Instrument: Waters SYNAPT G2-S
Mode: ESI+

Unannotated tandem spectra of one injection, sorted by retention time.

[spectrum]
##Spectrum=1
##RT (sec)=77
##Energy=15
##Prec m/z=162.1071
productMz 72.039, int 4
productMz 85.021, int 10
productMz 90.040, int 3
productMz 102.083, int 14
productMz 103.031, int 24
productMz 104.035, int 11
productMz 119.078, int 2
productMz 127.015, int 2
productMz 133.045, int 2
productMz 162.107, int 100

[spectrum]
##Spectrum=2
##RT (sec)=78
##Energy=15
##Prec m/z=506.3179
productMz 230.846, int 41
productMz 244.108, int 28
productMz 313.855, int 38
productMz 349.756, int 100
productMz 365.723, int 25

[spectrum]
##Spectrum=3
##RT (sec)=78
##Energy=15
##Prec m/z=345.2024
productMz 116.928, int 58
productMz 137.962, int 44
productMz 184.914, int 75
productMz 202.007, int 100
productMz 224.796, int 38
productMz 287.849, int 37

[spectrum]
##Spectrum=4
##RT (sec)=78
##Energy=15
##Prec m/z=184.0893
productMz 81.063, int 79
productMz 97.962, int 66
productMz 98.960, int 55
productMz 100.925, int 76
productMz 109.964, int 48
productMz 129.061, int 100

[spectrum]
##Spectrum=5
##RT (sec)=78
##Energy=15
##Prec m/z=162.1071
productMz 84.074, int 3
productMz 84.959, int 2
productMz 85.019, int 5
productMz 85.023, int 19
productMz 102.084, int 25
productMz 103.031, int 37
productMz 103.088, int 11
productMz 104.038, int 4
productMz 106.863, int 1
productMz 162.107, int 100

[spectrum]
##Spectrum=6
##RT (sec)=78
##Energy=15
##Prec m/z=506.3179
productMz 152.975, int 100
productMz 239.954, int 34
productMz 260.925, int 36
productMz 390.790, int 36
productMz 421.753, int 32

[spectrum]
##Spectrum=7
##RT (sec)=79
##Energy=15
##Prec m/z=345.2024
productMz 114.977, int 17
productMz 136.896, int 27
productMz 141.935, int 44
productMz 205.841, int 27
productMz 220.871, int 46
productMz 226.821, int 32
productMz 230.846, int 52
productMz 255.866, int 54
productMz 280.813, int 100
productMz 287.803, int 18

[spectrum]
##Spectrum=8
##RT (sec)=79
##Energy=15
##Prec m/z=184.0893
productMz 97.961, int 100
productMz 124.898, int 33

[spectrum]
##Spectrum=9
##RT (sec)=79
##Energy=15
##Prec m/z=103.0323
productMz 83.429, int 100

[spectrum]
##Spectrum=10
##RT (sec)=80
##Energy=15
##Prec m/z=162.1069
productMz 75.015, int 8
productMz 85.021, int 27
productMz 102.083, int 40
productMz 103.031, int 39
productMz 103.037, int 6
productMz 103.087, int 9
productMz 104.036, int 8
productMz 162.108, int 100

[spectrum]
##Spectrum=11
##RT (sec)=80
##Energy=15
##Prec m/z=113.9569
productMz 94.400, int 100

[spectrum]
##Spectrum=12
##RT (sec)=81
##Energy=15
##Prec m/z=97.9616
productMz 80.320, int 100

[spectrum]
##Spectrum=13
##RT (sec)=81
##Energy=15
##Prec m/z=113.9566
productMz 57.123, int 40
productMz 72.930, int 80
productMz 74.151, int 100

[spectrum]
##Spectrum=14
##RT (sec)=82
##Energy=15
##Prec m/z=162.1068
productMz 60.075, int 37
productMz 85.021, int 46
productMz 102.083, int 75
productMz 103.033, int 93
productMz 159.089, int 24
productMz 162.105, int 88
productMz 162.111, int 100

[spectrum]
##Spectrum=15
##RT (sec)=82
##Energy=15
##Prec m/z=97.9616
productMz 58.803, int 100

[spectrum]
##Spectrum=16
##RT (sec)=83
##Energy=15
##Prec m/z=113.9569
productMz 52.495, int 100

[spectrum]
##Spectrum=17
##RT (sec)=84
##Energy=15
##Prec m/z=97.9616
productMz 58.989, int 100
productMz 87.130, int 18
productMz 88.530, int 18

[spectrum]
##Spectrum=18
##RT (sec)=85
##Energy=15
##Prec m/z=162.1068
productMz 81.026, int 13
productMz 85.022, int 60
productMz 102.083, int 100
productMz 103.029, int 13
productMz 107.040, int 7
productMz 151.945, int 9
productMz 162.103, int 21
productMz 162.108, int 14

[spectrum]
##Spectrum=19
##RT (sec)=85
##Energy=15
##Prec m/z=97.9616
productMz 58.758, int 100

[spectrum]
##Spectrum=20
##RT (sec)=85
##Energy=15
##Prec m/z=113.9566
productMz 70.134, int 100

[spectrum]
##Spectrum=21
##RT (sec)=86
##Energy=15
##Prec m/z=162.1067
productMz 58.054, int 32
productMz 81.904, int 22
productMz 87.027, int 22
productMz 102.089, int 36
productMz 103.034, int 100
productMz 116.923, int 33
productMz 124.828, int 31
productMz 137.130, int 32
productMz 149.047, int 50
productMz 162.106, int 81

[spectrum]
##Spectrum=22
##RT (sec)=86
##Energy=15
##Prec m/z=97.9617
productMz 60.981, int 100
productMz 80.158, int 42

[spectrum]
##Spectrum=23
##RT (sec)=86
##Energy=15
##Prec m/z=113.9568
productMz 60.605, int 100

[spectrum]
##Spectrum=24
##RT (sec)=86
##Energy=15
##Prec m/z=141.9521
productMz 87.492, int 100

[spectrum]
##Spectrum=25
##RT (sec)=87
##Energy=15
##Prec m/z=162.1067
productMz 85.019, int 14
productMz 103.033, int 92
productMz 107.073, int 15
productMz 162.106, int 100

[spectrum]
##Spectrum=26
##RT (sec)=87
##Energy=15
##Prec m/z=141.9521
productMz 100.952, int 55
productMz 102.006, int 100
productMz 117.460, int 71
productMz 127.818, int 42

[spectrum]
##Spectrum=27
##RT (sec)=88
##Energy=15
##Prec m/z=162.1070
productMz 82.068, int 17
productMz 85.021, int 7
productMz 86.023, int 12
productMz 100.904, int 14
productMz 102.083, int 35
productMz 103.030, int 7
productMz 130.867, int 15
productMz 162.106, int 100

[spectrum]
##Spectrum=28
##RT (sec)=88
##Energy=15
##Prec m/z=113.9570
productMz 72.931, int 100
productMz 73.067, int 90

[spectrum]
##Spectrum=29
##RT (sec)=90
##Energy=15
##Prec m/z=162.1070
productMz 93.591, int 24
productMz 103.113, int 17
productMz 115.582, int 16
productMz 162.107, int 100

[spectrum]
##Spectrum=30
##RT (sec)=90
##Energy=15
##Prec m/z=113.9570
productMz 73.937, int 100
